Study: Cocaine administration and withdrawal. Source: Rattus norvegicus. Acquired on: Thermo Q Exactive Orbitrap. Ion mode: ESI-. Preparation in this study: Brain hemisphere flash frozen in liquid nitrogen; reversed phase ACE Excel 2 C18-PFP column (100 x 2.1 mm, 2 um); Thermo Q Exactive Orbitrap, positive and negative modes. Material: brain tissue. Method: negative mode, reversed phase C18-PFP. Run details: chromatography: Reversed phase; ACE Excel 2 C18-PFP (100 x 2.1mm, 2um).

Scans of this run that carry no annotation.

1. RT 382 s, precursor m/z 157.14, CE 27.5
71.06	1
96.99	1
98.91	1
110.04	1
111.04	1
112.20	1
113.02	5
114.04	1
116.96	1
126.04	1
126.96	1
139.07	2
140.16	1
157.00	100

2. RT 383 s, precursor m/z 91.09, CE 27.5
59.00	3
70.96	6
88.97	3
91.01	100

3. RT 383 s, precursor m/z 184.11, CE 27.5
57.00	14
88.99	39
100.97	23
112.93	9
122.92	15
125.02	12
136.78	16
139.06	100
140.07	22
141.16	28
153.11	11
164.94	71
166.10	31
167.21	38

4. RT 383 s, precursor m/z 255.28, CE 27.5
211.09	3
236.10	12
236.85	100
237.83	9
239.01	3
245.83	3
255.27	15

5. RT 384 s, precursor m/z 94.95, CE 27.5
94.19	11
95.01	100

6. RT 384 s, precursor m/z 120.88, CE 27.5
77.07	3
93.03	1
120.96	100

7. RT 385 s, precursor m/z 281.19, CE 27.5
199.19	8
234.99	6
236.58	26
237.21	25
237.91	10
240.91	19
255.01	17
257.86	7
259.01	61
260.05	9
263.04	100
271.25	23
272.01	17
281.27	15

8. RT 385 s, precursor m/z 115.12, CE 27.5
58.96	1
71.02	1
96.95	1
114.94	100

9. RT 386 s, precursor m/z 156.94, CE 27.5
70.94	1
98.87	1
100.91	1
111.02	3
112.10	1
113.07	4
127.85	2
129.16	1
139.04	4
157.00	100

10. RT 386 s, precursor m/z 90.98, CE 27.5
59.03	3
70.95	5
88.99	2
91.05	100

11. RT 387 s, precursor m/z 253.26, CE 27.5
193.13	3
207.15	3
209.02	12
233.85	7
234.96	100
235.86	9
253.07	19

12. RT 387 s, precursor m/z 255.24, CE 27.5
182.97	3
210.92	3
212.02	4
233.02	2
235.98	11
236.89	100
237.91	8
245.42	3
255.13	22
